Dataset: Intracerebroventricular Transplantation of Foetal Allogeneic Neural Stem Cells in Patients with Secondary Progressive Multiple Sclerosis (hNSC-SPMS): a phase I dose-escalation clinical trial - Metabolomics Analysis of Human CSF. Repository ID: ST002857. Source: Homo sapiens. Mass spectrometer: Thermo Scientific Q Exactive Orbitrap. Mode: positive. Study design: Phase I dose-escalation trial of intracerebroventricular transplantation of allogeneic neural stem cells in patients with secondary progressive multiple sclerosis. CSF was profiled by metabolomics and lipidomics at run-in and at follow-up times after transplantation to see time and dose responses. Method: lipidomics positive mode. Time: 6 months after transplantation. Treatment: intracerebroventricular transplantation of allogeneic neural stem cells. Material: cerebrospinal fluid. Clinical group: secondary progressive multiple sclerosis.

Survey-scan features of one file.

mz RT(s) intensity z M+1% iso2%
248.9987 11 2.0e5 - - -
564.5847 13 2.5e5 - - -
276.9616 13 2.4e5 - - -
410.7333 13 1.8e5 - - -
506.8250 13 1.6e5 - - -
221.9128 13 1.5e5 - - -
438.7727 13 1.5e5 - - -
458.8482 14 2.5e5 - - -
487.1091 14 2.5e5 - - -
356.7687 14 2.3e5 - - -
294.8163 14 2.2e5 - - -
380.8133 14 2.1e5 - - -
386.8293 14 2.1e5 - - -
320.8577 14 2.1e5 - - -
352.7748 14 2.0e5 - - -
344.9845 14 2.0e5 - - -
584.7496 14 2.0e5 - - -
436.7753 14 1.9e5 - - -
472.6862 14 1.7e5 - - -
402.8866 14 1.7e5 - - -
600.8066 14 1.6e5 - - -
560.7048 14 1.5e5 - - -
798.4152 15 2.2e5 - - -
470.6893 15 2.1e5 - - -
666.7531 15 2.0e5 - - -
442.7910 15 1.9e5 - - -
500.7495 15 1.5e5 - - -
586.7467 15 1.2e5 - - -
504.6290 16 2.4e5 - - -
308.8786 16 2.4e5 - - -
508.6233 16 2.1e5 - - -
250.9201 16 2.1e5 - - -
330.7531 16 1.9e5 - - -
214.8361 16 1.7e5 - - -
472.8848 16 1.7e5 - - -
386.7146 16 1.5e5 - - -
794.6200 18 2.6e5 - - -
310.8757 18 2.5e5 - - -
436.8006 18 2.4e5 - - -
564.7828 18 2.3e5 - - -
780.7557 18 2.3e5 - - -
646.7858 18 2.3e5 - - -
866.7529 18 2.2e5 - - -
704.7444 18 2.2e5 - - -
331.0028 18 2.1e5 - - -
496.9294 18 2.0e5 - - -
412.7562 18 1.9e5 - - -
434.8036 18 1.8e5 - - -
900.6675 18 1.8e5 - - -
474.8819 18 1.8e5 - - -
192.0435 18 1.7e5 - - -
306.9063 18 1.7e5 - - -
948.7556 18 1.6e5 - - -
332.9231 18 1.5e5 - - -
376.8450 18 1.5e5 - - -
494.7596 18 1.3e5 - - -
165.0135 18 1.3e5 - - -
378.8417 18 1.3e5 - - -
554.8877 18 1.2e5 - - -
552.9158 19 2.5e5 - - -
890.7986 19 2.4e5 - - -
832.8392 19 2.4e5 - - -
970.8037 19 2.3e5 - - -
520.9737 19 2.2e5 - - -
774.8803 19 2.1e5 - - -
318.8606 19 2.1e5 - - -
946.7590 19 2.1e5 - - -
438.9708 19 2.0e5 - - -
518.8041 19 2.0e5 - - -
542.8484 19 1.9e5 - - -
482.9133 19 1.9e5 - - -
540.8512 19 1.8e5 - - -
482.8669 19 1.8e5 - - -
152.0221 19 1.7e5 - - -
886.8030 19 1.7e5 - - -
187.0577 19 1.7e5 - - -
588.8273 19 1.5e5 - - -
914.8429 19 1.5e5 - - -
516.8070 19 1.3e5 - - -
934.8915 20 2.5e5 - - -
690.7979 20 2.4e5 - - -
400.8895 20 2.4e5 - - -
312.9880 20 2.2e5 - - -
688.8000 20 2.1e5 - - -
606.7968 20 2.0e5 - - -
634.9192 20 2.0e5 - - -
627.0213 20 2.0e5 - - -
273.0430 20 1.8e5 - - -
506.9115 20 1.8e5 - - -
646.8970 20 1.8e5 - - -
994.8483 20 1.7e5 - - -
355.0825 20 1.7e5 - - -
528.7884 20 1.6e5 - - -
342.9309 20 1.5e5 - - -
231.6633 21 2.5e5 - - -
450.9493 21 2.5e5 - - -
344.9021 21 2.5e5 - - -
426.9308 21 2.4e5 - - -
508.9348 21 2.3e5 - - -
368.9463 21 2.3e5 - - -
554.9996 21 2.3e5 - - -
770.8035 21 2.1e5 - - -
530.9563 21 1.9e5 - - -
384.8321 21 1.9e5 - - -
254.9827 21 1.8e5 - - -
470.8298 21 1.6e5 - - -
395.0276 21 1.6e5 - - -
452.9859 21 1.2e5 - - -
149.0185 21 1.2e5 - - -
413.2658 21 1.1e5 - - -
924.9404 23 2.4e5 - - -
578.9608 23 2.3e5 - - -
500.9916 23 2.2e5 - - -
554.9169 23 1.9e5 - - -
582.9947 23 1.8e5 - - -
702.8912 23 1.7e5 - - -
784.8958 23 1.7e5 - - -
805.0421 23 1.7e5 - - -
390.9366 23 1.7e5 - - -
418.9886 23 1.4e5 - - -
228.0215 23 1.4e5 - - -
887.0441 23 1.2e5 - - -
322.9704 23 1.1e5 - - -
866.8977 23 1.0e5 - - -
191.0766 24 2.5e5 - - -
726.9354 24 1.9e5 - - -
399.1774 24 1.7e5 - - -
250.1775 24 1.7e5 - - -
341.0336 24 1.5e5 - - -
808.9383 24 1.5e5 - - -
304.9621 24 1.1e5 - - -
747.0001 24 9.0e4 - - -
236.9981 24 7.7e4 - - -
488.1098 24 7.4e4 - - -
441.2244 25 2.1e5 - - -
423.2136 25 1.3e5 - - -
175.1189 25 1.2e5 - - -
352.9680 25 1.0e5 - - -
412.0934 25 8.3e4 - - -
197.1007 25 7.6e4 - - -
307.0765 25 7.5e4 - - -
379.1302 26 6.7e4 - - -
427.0679 26 5.8e4 - - -
302.9739 26 5.1e4 - - -
321.0854 26 3.7e4 - - -
228.9834 28 3.9e4 - - -
304.0080 28 2.8e4 - - -
696.9560 28 2.8e4 - - -
636.1480 28 2.7e4 - - -
295.1172 29 1.8e5 - - -
397.2005 29 1.8e5 - - -
649.1233 29 1.5e5 1 63 46
217.1045 29 1.1e5 - - -
135.0802 29 1.0e5 - - -
821.0234 29 7.9e4 - - -
516.9736 29 7.1e4 - - -
180.9783 29 6.0e4 - - -
762.9822 29 5.8e4 - - -
413.0897 29 5.3e4 - - -
614.9534 29 4.7e4 - - -
273.1671 29 4.0e4 - - -
451.0021 29 3.6e4 - - -
288.0300 29 3.3e4 - - -
837.0008 29 2.9e4 - - -
575.0157 30 2.3e5 1 34 17
657.0181 30 1.5e5 1 32 20
354.2846 30 1.5e5 - - -
529.2907 30 9.2e4 - - -
672.9951 30 8.6e4 - - -
598.9769 30 6.2e4 - - -
507.0943 30 6.0e4 - - -
754.9979 30 5.8e4 - - -
680.9799 30 5.5e4 - - -
521.1356 30 4.7e4 - - -
345.9882 30 4.6e4 - - -
632.1905 30 4.5e4 - - -
611.1661 30 4.4e4 - - -
297.0063 30 3.5e4 - - -
723.1419 30 3.1e4 - - -
393.2973 30 2.5e4 - - -
508.9901 31 2.1e5 1 13 -
426.9869 31 1.7e5 - - -
590.9927 31 1.3e5 - - -
739.0207 31 1.0e5 1 38 -
452.9979 31 7.9e4 - - -
241.0358 31 5.4e4 - - -
171.1491 31 5.2e4 - - -
281.9517 31 4.3e4 - - -
699.0063 31 3.1e4 - - -
353.0696 33 1.2e5 - - -
206.0273 33 8.1e4 - - -
222.0050 33 6.3e4 - - -
505.1774 33 3.6e4 - - -
617.0050 34 3.6e4 - - -
414.2694 34 2.5e4 - - -
363.9547 35 4.7e4 - - -
415.1512 37 5.2e4 - - -
505.1983 37 5.1e4 - - -
360.9580 37 5.1e4 - - -
535.0013 37 4.7e4 - - -
183.0114 37 4.7e4 - - -
442.2276 37 2.4e4 - - -
140.0681 37 2.1e4 - - -
355.0279 38 1.2e5 - - -
228.2321 38 2.6e4 - - -
595.0098 38 2.5e4 - - -
466.9801 38 2.1e4 - - -
377.1955 38 2.0e4 - - -
280.9541 38 1.8e4 - - -
415.1274 39 9.4e4 - - -
370.9952 39 4.7e4 - - -
391.0909 39 4.2e4 - - -
435.0551 39 4.0e4 - - -
487.2798 39 3.0e4 - - -
411.2719 39 1.9e4 - - -
265.0529 40 2.2e5 - - -
288.9919 40 1.3e5 1 15 15
309.2058 40 1.2e5 - - -
286.0372 40 4.2e4 - - -
367.0411 40 3.7e4 - - -
287.0344 40 3.5e4 - - -
331.1879 40 3.5e4 - - -
237.0791 40 2.0e4 - - -
345.0465 42 1.2e5 - - -
279.0299 42 7.6e4 - - -
339.0424 42 7.5e4 - - -
367.0286 42 4.5e4 - - -
301.0117 42 3.7e4 - - -
361.0239 42 3.5e4 - - -
513.0063 42 3.1e4 - - -
326.0642 42 2.8e4 - - -
593.1573 42 2.8e4 - - -
449.0317 42 2.8e4 - - -
347.0437 42 2.4e4 - - -
369.2621 42 2.2e4 - - -
225.1596 43 2.5e4 - - -
568.9989 43 2.4e4 - - -
553.0210 43 2.3e4 - - -
191.0002 44 3.7e4 - - -
489.0705 44 2.8e4 - - -
165.0007 44 2.6e4 - - -
148.1331 44 2.2e4 - - -
185.1284 44 2.2e4 - - -
221.1173 44 2.1e4 - - -
153.1022 44 1.9e4 - - -
228.0210 46 2.6e5 - - -
317.0893 46 2.4e5 - - -
271.0480 46 2.3e5 - - -
333.1184 46 1.9e5 - - -
229.0188 46 1.9e5 - - -
266.0691 46 1.8e5 - - -
284.1207 46 1.8e5 - - -
249.0575 46 1.7e5 - - -
397.0830 46 1.7e5 - - -
329.1262 46 1.6e5 - - -
331.1054 46 1.6e5 - - -
230.0004 46 1.4e5 - - -
209.0114 46 1.4e5 - - -
230.9805 46 1.4e5 - - -
251.0366 46 1.3e5 - - -
285.1172 46 1.3e5 - - -
230.9980 46 1.3e5 - - -
338.1082 46 1.3e5 - - -
137.7191 46 1.2e5 - - -
375.0302 46 1.1e5 - - -
210.9906 46 1.1e5 - - -
265.0896 46 1.1e5 - - -
252.0347 46 1.1e5 - - -
334.1159 46 1.1e5 - - -
302.0570 46 9.7e4 - - -
286.0996 46 8.8e4 - - -
253.0161 46 8.8e4 - - -
253.9964 46 8.6e4 - - -
359.1186 46 7.5e4 - - -
266.0866 46 7.1e4 - - -
254.0140 46 6.3e4 - - -
287.0967 46 5.9e4 - - -
288.0783 46 5.5e4 - - -
247.0114 46 5.3e4 - - -
209.0286 46 5.0e4 - - -
284.0292 46 5.0e4 - - -
441.0465 46 4.7e4 - - -
357.1391 46 4.5e4 - - -
399.0796 46 4.4e4 - - -
343.0883 46 4.3e4 - - -
289.0758 46 4.3e4 - - -
291.1943 46 4.2e4 - - -
268.0889 46 4.0e4 - - -
179.8766 46 3.9e4 - - -
523.0496 46 3.9e4 - - -
251.2003 46 3.5e4 - - -
271.0652 46 3.3e4 - - -
392.2871 46 3.3e4 - - -
308.1163 46 3.2e4 - - -
399.3467 46 2.7e4 - - -
313.2736 46 2.6e4 - - -
503.1069 46 2.5e4 - - -
291.0556 46 2.4e4 - - -
483.1542 46 2.4e4 - - -
155.1178 46 1.9e4 - - -
172.1331 47 5.1e4 - - -
569.1922 47 2.7e4 - - -
494.1728 47 2.6e4 - - -
613.1641 47 2.4e4 - - -
671.2436 47 2.2e4 - - -
158.9724 47 2.1e4 - - -
185.0590 47 1.9e4 - - -
414.9768 48 3.0e4 - - -
154.0974 48 2.9e4 - - -
143.0356 48 2.6e4 - - -
168.1131 48 1.6e4 - - -
295.1174 49 1.9e5 - - -
446.2531 49 1.9e5 1 27 -
846.4405 49 1.7e5 1 54 -
519.1965 49 1.5e5 1 25 -
135.0803 49 1.4e5 - - -
488.3000 49 1.1e5 - - -
516.3321 49 8.6e4 - - -
529.2908 49 8.5e4 1 36 -
490.2799 49 7.7e4 - - -
455.2532 49 6.8e4 - - -
504.2958 49 6.5e4 - - -
431.0039 49 4.7e4 - - -
133.0649 49 4.0e4 - - -
515.2749 49 3.8e4 - - -
166.0544 49 3.4e4 - - -
191.0854 49 2.6e4 - - -
472.9797 49 2.5e4 - - -
146.1175 49 2.2e4 - - -
472.0197 49 2.2e4 - - -
486.9954 51 4.5e4 - - -
204.0900 51 3.8e4 - - -
206.9889 51 2.5e4 - - -
171.1378 51 2.2e4 - - -
144.1018 51 1.5e4 - - -
241.0858 52 1.3e5 - - -
206.0773 52 5.3e4 - - -
222.0550 52 3.7e4 - - -
279.2318 52 1.6e4 - - -
471.0184 53 3.8e4 - - -
362.9567 53 3.1e4 - - -
249.1847 53 2.8e4 - - -
142.0349 54 1.8e5 - - -
389.0153 54 7.4e4 1 33 -
144.0324 54 3.4e4 - - -
348.0390 54 2.4e4 - - -
432.0053 54 2.0e4 - - -
156.1020 54 1.6e4 - - -
209.1282 54 1.4e4 - - -
440.2674 56 7.0e4 - - -
349.0005 56 5.8e4 1 37 -
198.9889 56 5.0e4 - - -
353.0694 56 4.8e4 - - -
199.0389 56 4.1e4 - - -
183.0614 57 9.9e4 - - -
145.1335 57 1.8e4 - - -
200.1131 57 1.3e4 - - -
486.0948 58 6.3e4 - - -
489.2245 58 2.6e4 - - -
457.1985 58 1.9e4 - - -
442.2282 58 1.7e4 - - -
467.1248 58 1.6e4 - - -
130.1591 58 1.5e4 - - -
335.1252 60 4.2e4 - - -
427.0886 60 3.2e4 - - -
327.0947 60 2.1e4 - - -
341.0007 60 1.8e4 - - -
570.1892 60 1.4e4 - - -
160.0454 61 4.5e4 - - -
301.1406 61 3.9e4 - - -
505.1985 61 1.9e4 - - -
635.1484 61 1.5e4 - - -
763.1799 61 1.5e4 - - -
158.0124 62 1.2e5 - - -
202.0559 62 3.2e4 - - -
397.1411 62 2.8e4 - - -
375.0600 62 2.6e4 - - -
363.1561 62 2.3e4 - - -
420.9702 62 1.9e4 - - -
195.0540 62 1.9e4 - - -
346.1261 62 1.7e4 - - -
424.2173 62 1.6e4 - - -
347.1213 62 1.5e4 - - -
413.0729 64 2.2e5 1 31 17
429.0472 64 6.8e4 - - -
404.9930 64 5.9e4 - - -
221.0870 64 3.9e4 - - -
286.0785 64 2.6e4 - - -
319.0551 64 2.3e4 - - -
184.0567 64 2.1e4 - - -
381.1669 64 1.9e4 - - -
173.0784 64 1.8e4 - - -
487.0918 65 1.4e5 1 38 26
297.2036 65 9.5e4 - - -
503.0657 65 8.9e4 1 41 -
487.2801 65 2.6e4 - - -
327.0202 65 1.5e4 - - -
326.0244 65 1.4e4 - - -
385.1193 66 5.5e4 - - -
465.1099 66 5.1e4 - - -
